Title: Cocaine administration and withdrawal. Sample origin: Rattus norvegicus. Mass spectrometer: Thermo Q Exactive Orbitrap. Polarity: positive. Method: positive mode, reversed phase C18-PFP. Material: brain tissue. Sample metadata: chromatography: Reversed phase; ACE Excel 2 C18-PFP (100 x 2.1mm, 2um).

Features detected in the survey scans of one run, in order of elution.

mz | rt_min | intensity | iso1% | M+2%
849.7 | 5.99 | 5.6e4 | - | -
984.6 | 5.99 | 4.8e4 | 62 | -
960.1 | 5.99 | 4.3e4 | - | -
889.2 | 5.99 | 4.1e4 | - | -
846.3 | 5.99 | 3.9e4 | - | -
996.8 | 5.99 | 3.8e4 | 54 | -
886.9 | 5.99 | 3.6e4 | - | -
483.8 | 5.99 | 3.5e4 | - | -
690.4 | 6.00 | 1.5e5 | 61 | -
619.4 | 6.00 | 1.5e5 | 59 | -
883.0 | 6.00 | 1.3e5 | 42 | -
455.0 | 6.00 | 1.3e5 | 19 | -
412.8 | 6.00 | 1.3e5 | 25 | -
495.8 | 6.00 | 1.3e5 | 51 | -
830.9 | 6.00 | 1.2e5 | 81 | -
686.2 | 6.00 | 1.0e5 | - | -
800.9 | 6.00 | 1.0e5 | - | -
695.8 | 6.00 | 1.0e5 | - | -
872.5 | 6.00 | 8.3e4 | - | -
534.2 | 6.00 | 8.1e4 | - | -
827.7 | 6.00 | 7.3e4 | 61 | -
968.5 | 6.00 | 6.8e4 | - | -
893.6 | 6.00 | 6.3e4 | 62 | -
975.6 | 6.00 | 6.2e4 | 65 | -
852.4 | 6.00 | 6.1e4 | - | -
890.6 | 6.00 | 6.0e4 | 89 | -
999.1 | 6.00 | 5.5e4 | - | -
665.4 | 6.00 | 5.0e4 | - | -
955.6 | 6.00 | 4.8e4 | - | -
902.5 | 6.00 | 4.7e4 | - | -
959.5 | 6.00 | 4.5e4 | - | -
739.3 | 6.00 | 4.5e4 | - | -
996.2 | 6.00 | 4.4e4 | - | -
906.6 | 6.00 | 4.1e4 | - | -
429.8 | 6.00 | 4.1e4 | - | -
716.2 | 6.00 | 3.8e4 | - | -
851.3 | 6.00 | 3.7e4 | - | -
647.3 | 6.00 | 3.6e4 | - | -
572.7 | 6.00 | 3.6e4 | - | -
769.3 | 6.00 | 3.4e4 | - | -
506.3 | 6.00 | 1.5e5 | - | -
428.1 | 6.00 | 1.2e5 | - | -
694.5 | 6.00 | 8.4e4 | - | -
850.9 | 6.00 | 5.4e4 | - | -
895.7 | 6.00 | 5.1e4 | - | -
634.9 | 6.00 | 4.5e4 | - | -
264.4 | 6.00 | 4.2e4 | - | -
681.6 | 6.00 | 4.1e4 | - | -
666.6 | 6.00 | 4.0e4 | - | -
922.7 | 6.00 | 4.0e4 | - | -
674.9 | 6.00 | 3.5e4 | - | -
289.0 | 6.01 | 5.4e4 | - | -
441.6 | 6.01 | 4.0e4 | - | -
393.0 | 6.01 | 4.0e4 | - | -
489.7 | 6.01 | 3.3e4 | - | -
332.8 | 6.02 | 1.4e5 | 25 | -
176.1 | 6.02 | 1.2e5 | - | -
161.0 | 6.02 | 1.2e5 | - | -
426.6 | 6.02 | 1.0e5 | - | -
439.7 | 6.02 | 7.8e4 | - | -
334.8 | 6.02 | 6.7e4 | - | -
160.6 | 6.02 | 6.6e4 | - | -
203.3 | 6.02 | 6.3e4 | - | -
242.9 | 6.02 | 4.8e4 | - | -
274.7 | 6.02 | 4.4e4 | - | -
287.7 | 6.02 | 4.3e4 | - | -
301.1 | 6.02 | 4.1e4 | - | -
535.6 | 6.02 | 3.5e4 | - | -
204.0 | 6.03 | 1.3e5 | - | -
282.7 | 6.03 | 1.2e5 | - | -
207.8 | 6.03 | 9.9e4 | - | -
288.5 | 6.03 | 8.2e4 | - | -
424.5 | 6.03 | 6.5e4 | - | -
279.3 | 6.03 | 4.5e4 | - | -
262.6 | 6.03 | 4.3e4 | - | -
312.9 | 6.03 | 3.7e4 | - | -
249.2 | 6.03 | 3.4e4 | - | -
314.9 | 6.03 | 3.4e4 | - | -
956.3 | 6.03 | 5.3e4 | 91 | -
425.4 | 6.04 | 4.8e4 | - | -
440.3 | 6.06 | 3.6e4 | - | -
905.8 | 6.07 | 3.4e4 | - | -
409.1 | 6.08 | 5.7e4 | 43 | -
979.3 | 6.08 | 5.5e4 | 78 | -
438.7 | 6.08 | 6.4e4 | 45 | -
288.2 | 6.08 | 4.8e4 | - | -
437.6 | 6.09 | 6.9e4 | - | -
919.5 | 6.09 | 4.8e4 | 79 | -
842.9 | 6.09 | 4.0e4 | - | -
921.5 | 6.10 | 4.5e4 | - | -
843.7 | 6.11 | 4.8e4 | - | -
609.4 | 6.11 | 7.0e4 | - | -
300.2 | 6.11 | 4.3e4 | - | -
274.3 | 6.11 | 3.9e4 | - | -
376.1 | 6.11 | 3.8e4 | - | -
585.7 | 6.12 | 6.3e4 | - | -
833.6 | 6.14 | 1.2e5 | 42 | 18
586.3 | 6.14 | 1.1e5 | 38 | 16
410.8 | 6.14 | 6.6e4 | - | -
838.5 | 6.14 | 6.3e4 | 65 | -
412.9 | 6.14 | 4.6e4 | - | -
578.7 | 6.14 | 3.5e4 | - | -
403.1 | 6.14 | 3.5e4 | - | -
617.6 | 6.14 | 3.4e4 | - | -
393.1 | 6.14 | 4.4e4 | - | -
607.5 | 6.15 | 4.5e4 | - | -
822.5 | 6.15 | 3.5e4 | - | -
101.2 | 6.16 | 8.7e4 | - | -
610.3 | 6.16 | 7.3e4 | - | -
594.3 | 6.16 | 6.8e4 | - | -
602.4 | 6.16 | 3.7e4 | - | -
254.3 | 6.17 | 4.5e4 | - | -
338.4 | 6.17 | 1.1e5 | 24 | -
254.8 | 6.17 | 4.9e4 | - | -
354.6 | 6.17 | 3.5e4 | - | -
234.0 | 6.19 | 5.2e4 | - | -
433.7 | 6.19 | 3.6e4 | - | -
251.1 | 6.20 | 6.2e4 | - | -
824.6 | 6.20 | 3.6e4 | - | -
282.7 | 6.20 | 1.6e5 | 15 | -
423.1 | 6.20 | 6.1e4 | 32 | -
606.4 | 6.20 | 4.7e4 | - | -
268.1 | 6.20 | 4.6e4 | - | -
314.4 | 6.20 | 4.4e4 | - | -
434.2 | 6.21 | 3.3e4 | - | -
141.2 | 6.23 | 1.4e5 | - | -
268.7 | 6.24 | 1.0e5 | - | -
155.1 | 6.24 | 8.0e4 | - | -
684.1 | 6.24 | 3.8e4 | 67 | -
798.5 | 6.24 | 3.7e4 | - | -
186.9 | 6.25 | 1.4e5 | - | -
638.2 | 6.25 | 1.2e5 | 51 | 21
637.6 | 6.25 | 3.4e4 | - | -
205.0 | 6.27 | 1.6e5 | - | -
198.1 | 6.27 | 1.0e5 | - | -
175.0 | 6.27 | 1.0e5 | - | -
206.8 | 6.27 | 7.7e4 | - | -
172.2 | 6.27 | 7.4e4 | - | -
209.0 | 6.27 | 6.1e4 | - | -
208.0 | 6.27 | 3.8e4 | - | -
198.9 | 6.28 | 1.2e5 | - | -
179.4 | 6.28 | 4.9e4 | - | -
286.1 | 6.28 | 4.2e4 | - | -
268.2 | 6.28 | 4.0e4 | - | -
202.0 | 6.28 | 4.0e4 | - | -
221.2 | 6.28 | 3.6e4 | - | -
200.9 | 6.29 | 5.9e4 | - | -
212.0 | 6.29 | 5.4e4 | - | -
216.2 | 6.29 | 4.4e4 | - | -
200.1 | 6.29 | 3.7e4 | - | -
237.1 | 6.30 | 3.3e4 | - | -
165.0 | 6.30 | 9.4e4 | - | -
212.8 | 6.30 | 7.7e4 | - | -
295.0 | 6.30 | 4.9e4 | - | -
164.1 | 6.31 | 9.0e4 | - | -
96.1 | 6.31 | 7.5e4 | - | -
220.1 | 6.32 | 3.5e4 | - | -
194.0 | 6.36 | 8.4e4 | - | -
96.2 | 6.37 | 1.2e5 | - | -
209.8 | 6.63 | 9.8e4 | - | -
